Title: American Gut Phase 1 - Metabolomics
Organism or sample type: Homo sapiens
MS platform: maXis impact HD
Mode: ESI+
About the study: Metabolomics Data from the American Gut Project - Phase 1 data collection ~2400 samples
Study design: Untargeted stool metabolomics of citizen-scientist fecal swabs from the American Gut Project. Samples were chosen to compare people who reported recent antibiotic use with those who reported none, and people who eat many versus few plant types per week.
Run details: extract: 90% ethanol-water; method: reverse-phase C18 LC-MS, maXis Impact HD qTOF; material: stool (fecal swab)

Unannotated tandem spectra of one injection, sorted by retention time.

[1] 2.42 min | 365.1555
121.102 14
140.983 16
155.067 20
162.094 15
163.031 15
168.064 18
182.086 16
182.942 16
183.082 43
187.052 22
187.093 16
188.069 14
200.131 18
206.098 14
217.093 16
225.988 14
227.114 21
231.078 26
235.090 24
249.152 22
261.135 25
267.061 16
275.113 14
287.140 23
304.086 23
305.169 14
308.935 16
322.120 28
325.042 14
336.196 25
343.879 16
346.161 30
347.178 17
360.877 18
363.161 642
365.157 999

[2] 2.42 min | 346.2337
89.060 423
90.064 24
91.075 12
133.086 429
134.091 36
177.112 164
178.114 28
221.140 55
239.149 46
265.167 12
283.176 39
327.201 999
328.205 269
329.208 47
344.227 57

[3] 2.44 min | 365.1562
207.053 12
305.156 95
306.158 20
363.163 999
365.159 440

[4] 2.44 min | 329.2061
87.044 26
89.060 908
90.063 57
107.071 17
131.068 24
133.086 999
134.089 101
135.092 19
151.096 12
175.096 18
177.112 373
178.113 61
179.115 11
195.124 25
221.138 89
222.137 10
239.146 66
240.150 21
283.174 69
284.176 24
309.194 12
327.202 936
329.210 30

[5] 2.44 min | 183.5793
81.068 78
91.024 128
104.984 135
113.036 98
113.959 216
121.934 125
122.044 91
126.046 182
131.975 98
139.054 719
139.151 57
140.051 81
141.961 246
143.006 125
144.996 54
148.057 418
159.932 162
159.964 179
161.065 999
162.066 162
163.028 341
167.067 118
177.044 84
177.977 74
181.038 226

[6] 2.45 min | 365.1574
305.158 67
306.161 10
363.163 999
365.160 141

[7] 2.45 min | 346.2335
89.060 392
90.064 28
107.070 15
133.085 449
134.088 41
177.112 160
178.114 48
179.117 14
183.078 21
195.127 15
221.135 25
239.148 31
283.178 31
327.201 999
328.204 300
329.207 42
344.227 55

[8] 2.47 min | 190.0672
92.984 89
95.084 72
124.994 75
139.050 154
145.012 129
147.039 191
147.089 80
152.061 112
161.068 221
165.096 50
172.088 42
172.109 42
181.936 57
190.069 999

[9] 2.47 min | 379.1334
95.051 39
112.084 39
115.009 29
119.076 45
136.036 29
140.072 29
145.013 36
173.129 30
176.105 29
187.024 32
191.086 32
203.087 29
207.052 28
215.078 33
216.094 29
230.079 29
233.067 33
234.060 42
235.143 35
237.000 36
244.114 29
247.089 30
251.087 74
264.038 36
277.097 87
281.079 29
281.117 45
319.136 239
320.141 42
321.139 29
324.171 35
353.867 34
360.100 40
368.073 29
377.142 999
379.130 680

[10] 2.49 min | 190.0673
80.943 85
109.104 82
112.018 93
135.038 71
139.981 57
146.039 74
146.064 68
159.057 63
161.063 197
167.977 148
168.054 90
181.036 60
190.066 999

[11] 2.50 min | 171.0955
84.083 44
115.053 56
117.066 53
125.966 26
127.042 43
131.009 37
131.931 53
132.080 53
134.095 38
140.011 53
141.890 28
146.058 48
148.017 32
150.015 40
153.086 59
158.025 68
158.062 38
159.068 37
160.076 71
171.097 999

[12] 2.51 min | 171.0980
93.072 35
120.081 34
125.970 44
128.064 50
130.069 45
135.066 41
142.034 38
142.082 29
146.991 34
147.051 44
149.040 42
159.074 72
160.075 26
166.993 26
167.029 57
171.097 999

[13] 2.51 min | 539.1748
136.074 46
148.090 31
153.089 44
154.062 38
154.133 51
249.126 34
263.108 40
263.148 40
266.167 40
278.112 32
283.111 34
286.137 34
304.029 31
324.198 46
327.144 46
331.224 37
341.114 38
344.125 43
350.871 37
352.062 44
371.169 35
419.217 227
420.252 66
439.254 59
459.205 32
460.322 37
463.824 44
471.075 40
489.086 50
489.136 37
516.985 35
529.490 38
536.238 91
537.197 47
537.266 51
539.177 999

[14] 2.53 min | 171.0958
84.962 37
94.075 39
96.049 45
106.064 32
110.099 26
120.976 40
125.951 45
129.930 27
129.978 37
130.008 23
135.018 37
135.106 45
150.070 31
153.085 36
157.092 42
159.041 22
160.066 33
171.096 999

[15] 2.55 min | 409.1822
83.050 11
138.862 21
161.076 10
189.045 13
205.092 12
210.117 11
213.051 9
213.115 18
217.111 11
227.145 16
239.104 11
246.113 11
247.069 13
251.084 10
265.120 10
277.091 9
283.107 14
289.028 15
291.128 11
297.202 10
298.080 10
307.103 12
332.088 12
334.190 15
339.217 13
339.978 17
347.186 20
349.189 12
363.164 34
365.086 15
377.004 13
392.216 13
396.189 13
406.914 12
407.189 806
409.184 999

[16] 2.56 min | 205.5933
100.992 43
126.045 51
126.076 34
135.050 48
139.053 511
145.019 124
146.042 35
146.099 49
148.053 106
152.055 46
157.073 51
161.065 964
163.028 197
164.032 49
173.068 38
174.074 51
174.988 35
183.077 999
185.029 34
189.041 127
191.019 41
204.038 55

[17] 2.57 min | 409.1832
349.182 111
350.186 22
407.189 999
409.185 250

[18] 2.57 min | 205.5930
107.061 63
119.000 83
122.043 70
139.051 210
145.019 95
148.055 138
149.064 88
150.024 73
159.048 75
161.033 63
161.066 568
163.024 163
168.845 125
169.084 53
174.930 48
177.026 78
181.033 78
181.950 73
183.079 999
184.081 145
187.029 45
187.080 58
189.044 218
189.105 58
195.073 90
204.072 55

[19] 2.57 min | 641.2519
89.059 88
107.073 11
116.025 13
133.085 160
134.089 36
156.012 89
157.012 20
177.112 110
178.115 10
221.134 31
240.165 10
266.162 10
271.030 119
272.035 37
273.029 30
273.326 11
309.183 16
327.200 20
355.228 12
368.442 10
371.228 999
371.963 18
372.229 172
374.032 12
401.954 12
457.121 11
489.200 11
603.167 10

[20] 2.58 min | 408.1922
349.183 488
350.186 66
408.193 999

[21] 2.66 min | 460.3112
89.061 245
90.059 69
133.085 125
134.085 81
175.146 55
177.115 164
189.085 60
206.970 55
216.101 60
227.050 62
229.095 81
243.788 97
245.051 76
248.088 67
259.001 76
263.166 65
266.169 53
284.145 62
287.033 58
296.974 53
316.025 72
316.082 60
361.103 62
371.223 81
372.861 62
399.083 74
402.902 65
414.159 62
415.250 766
416.260 277
439.197 67
444.166 55
453.200 55
456.048 53
458.221 53
460.310 999

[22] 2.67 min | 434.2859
87.043 14
89.060 319
90.063 14
131.071 14
133.086 382
134.088 22
175.098 11
177.112 213
178.117 19
221.139 71
227.105 16
239.149 12
265.163 32
283.176 16
309.189 18
327.201 37
371.228 36
415.254 999
416.257 188
417.260 38
432.280 305
434.286 14

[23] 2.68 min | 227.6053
98.080 58
137.066 79
139.051 97
145.018 175
148.059 45
152.059 91
161.013 89
161.066 611
163.028 467
163.059 44
163.944 57
174.086 65
181.040 73
183.080 373
186.952 66
189.044 299
194.013 45
194.046 50
196.083 42
198.048 57
202.024 45
204.971 44
205.091 999
206.998 39
207.053 482
218.105 39
225.061 76

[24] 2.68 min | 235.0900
125.025 276
133.106 366
138.031 232
147.036 339
149.046 393
151.028 214
155.065 223
156.049 259
160.042 535
161.065 794
163.029 241
174.059 401
174.080 544
175.027 259
178.992 437
181.056 268
181.922 214
182.071 446
183.076 999
185.074 232
190.067 241
196.975 294
204.073 410
205.013 259
205.087 285
206.092 241
212.084 348
213.076 410
217.089 223
218.023 419
218.071 366
219.878 223
221.074 241
222.075 268

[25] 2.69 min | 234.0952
81.069 49
112.990 77
121.104 64
138.034 165
146.039 64
147.039 129
148.074 39
161.064 178
173.995 64
174.984 54
176.982 112
183.077 277
186.057 54
188.987 58
189.043 64
196.068 58
200.018 43
205.011 45
205.089 286
207.059 52
212.955 77
234.093 999

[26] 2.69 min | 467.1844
107.050 40
113.002 37
135.117 32
154.063 40
163.031 32
193.066 37
211.046 36
224.202 41
225.067 39
227.106 36
233.079 68
234.973 44
247.095 39
271.125 44
274.120 37
281.079 40
287.147 39
292.060 36
297.156 51
328.029 36
358.082 35
360.114 37
377.165 37
381.147 36
390.096 33
397.165 33
407.188 66
422.410 64
436.104 37
445.754 48
447.159 36
449.141 35
449.205 33
451.188 40
465.192 577
467.188 999

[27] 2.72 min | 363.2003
120.082 110
123.045 72
129.061 110
139.062 82
149.086 79
165.129 113
176.065 82
179.039 120
180.101 124
181.058 86
186.084 96
193.081 72
197.111 86
202.146 93
225.159 106
226.120 117
227.116 93
233.079 72
237.069 72
241.159 82
253.110 124
260.039 76
261.130 72
263.138 93
265.150 82
267.036 113
275.137 93
277.099 79
280.065 82
284.157 79
286.144 79
301.245 76
302.086 155
327.230 79
361.284 110
363.200 999

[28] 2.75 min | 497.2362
83.014 10
104.990 15
158.074 10
174.128 10
183.109 12
188.105 11
195.044 10
201.057 11
211.028 13
220.107 11
249.122 19
254.103 11
269.137 12
285.109 10
325.063 14
329.095 10
338.204 11
339.066 11
340.169 11
365.186 10
377.136 10
382.081 10
385.438 13
387.096 12
407.195 19
408.188 13
416.917 12
423.174 11
439.140 10
452.983 15
457.019 11
473.237 11
481.250 12
494.250 12
495.242 547
497.235 999

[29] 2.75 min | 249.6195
89.059 206
101.059 51
124.092 54
124.990 45
126.046 45
128.106 38
139.053 135
145.018 270
146.060 43
148.056 47
152.059 54
161.064 356
163.028 220
164.028 37
181.037 95
183.077 423
188.089 60
189.041 287
190.048 61
195.049 47
196.083 78
205.091 257
207.056 529
213.047 38
218.099 152
219.091 43
225.064 72
227.106 999
233.071 274

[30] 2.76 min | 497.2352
299.130 11
319.143 10
437.237 93
438.233 14
494.238 10
495.241 999
497.237 853

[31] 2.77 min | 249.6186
89.059 90
120.049 54
122.092 39
139.051 41
145.016 164
148.054 70
161.065 553
162.064 41
163.030 251
164.018 50
174.072 106
181.041 339
183.079 411
188.028 39
189.042 172
189.132 43
196.092 37
205.092 240
206.095 43
207.054 608
218.098 77
224.197 37
225.064 142
227.105 999
228.105 58
231.057 58
233.068 362
248.085 63

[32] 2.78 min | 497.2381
437.236 104
438.240 14
495.242 999
497.239 204

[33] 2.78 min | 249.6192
89.059 114
125.035 93
138.016 91
139.052 78
143.002 116
145.018 378
161.066 619
163.027 629
163.058 72
165.015 83
181.039 321
183.078 412
184.044 114
185.071 75
189.018 57
189.044 479
190.052 60
193.039 65
196.086 310
197.090 70
202.127 80
203.076 67
205.093 763
206.094 65
207.052 634
208.008 67
208.028 65
208.057 65
218.101 83
226.069 52
227.104 999
231.057 98
232.032 88
233.070 300
235.064 62

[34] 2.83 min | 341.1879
87.044 78
89.059 112
130.082 72
132.102 65
135.115 106
136.116 109
147.085 131
167.116 65
168.170 72
175.064 87
182.081 78
205.122 121
208.079 81
227.076 100
227.144 96
233.081 112
254.102 93
263.136 62
265.078 184
269.139 131
276.162 112
276.794 152
278.103 93
279.097 72
280.165 75
284.885 96
296.074 146
297.109 96
305.075 68
315.045 78
327.201 93
328.117 103
334.976 103
339.151 196
339.187 100
341.187 999

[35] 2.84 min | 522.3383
87.044 30
89.060 422
90.063 20
131.070 29
133.086 419
134.089 29
175.096 26
177.112 197
178.116 14
221.137 82
265.164 42
283.175 16
309.190 26
327.201 14
353.215 22
371.229 18
397.244 17
415.255 24
459.278 34
503.203 11
503.306 999
504.309 210
505.312 61
520.333 859
522.339 48

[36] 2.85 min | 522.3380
87.044 37
89.060 425
90.063 18
107.069 10
131.070 29
133.086 474
134.089 30
175.096 14
177.112 214
178.115 13
221.137 77
265.164 57
271.132 14
283.177 16
309.191 31
327.202 17
353.216 22
397.244 12
415.254 20
459.281 36
503.307 999
504.310 260
505.314 54
520.333 990
522.341 55

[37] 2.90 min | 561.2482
89.060 76
133.083 59
134.089 53
149.014 55
151.089 61
177.112 70
191.034 59
210.872 51
257.034 55
289.165 57
290.115 70
317.115 61
337.184 57
344.010 83
351.121 53
360.904 59
370.138 53
371.251 102
383.141 51
403.100 51
405.063 80
420.004 53
421.141 93
439.456 63
471.985 78
497.204 59
503.302 78
511.801 63
513.099 53
515.318 53
540.488 63
547.327 99
555.203 74
559.247 70
559.271 97
561.247 999

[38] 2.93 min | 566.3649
87.044 17
89.060 237
90.064 11
131.070 17
133.086 272
134.089 23
175.097 10
177.112 112
178.116 13
221.137 42
265.164 28
309.191 20
353.220 16
503.307 18
547.332 671
548.336 166
549.335 33
564.359 999
566.367 65

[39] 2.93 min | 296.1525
89.059 42
101.061 24
106.041 44
111.041 27
129.047 36
138.060 38
142.061 27
164.991 27
168.996 27
175.023 31
180.065 32
183.075 26
185.074 32
188.075 30
193.040 23
193.063 25
197.064 32
199.176 23
202.075 38
207.011 32
207.050 46
223.074 24
226.057 30
237.085 44
238.043 33
243.113 33
269.822 48
271.135 32
272.135 59
273.068 34
277.098 24
277.154 33
278.115 26
292.913 32
294.143 212
296.152 999

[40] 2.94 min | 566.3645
87.044 31
89.060 322
90.063 18
131.070 20
133.086 337
134.090 23
177.112 119
178.116 13
221.138 38
265.164 14
309.191 17
353.218 13
397.241 12
459.278 13
503.305 17
547.332 660
548.336 160
549.337 37
564.359 999
566.364 48
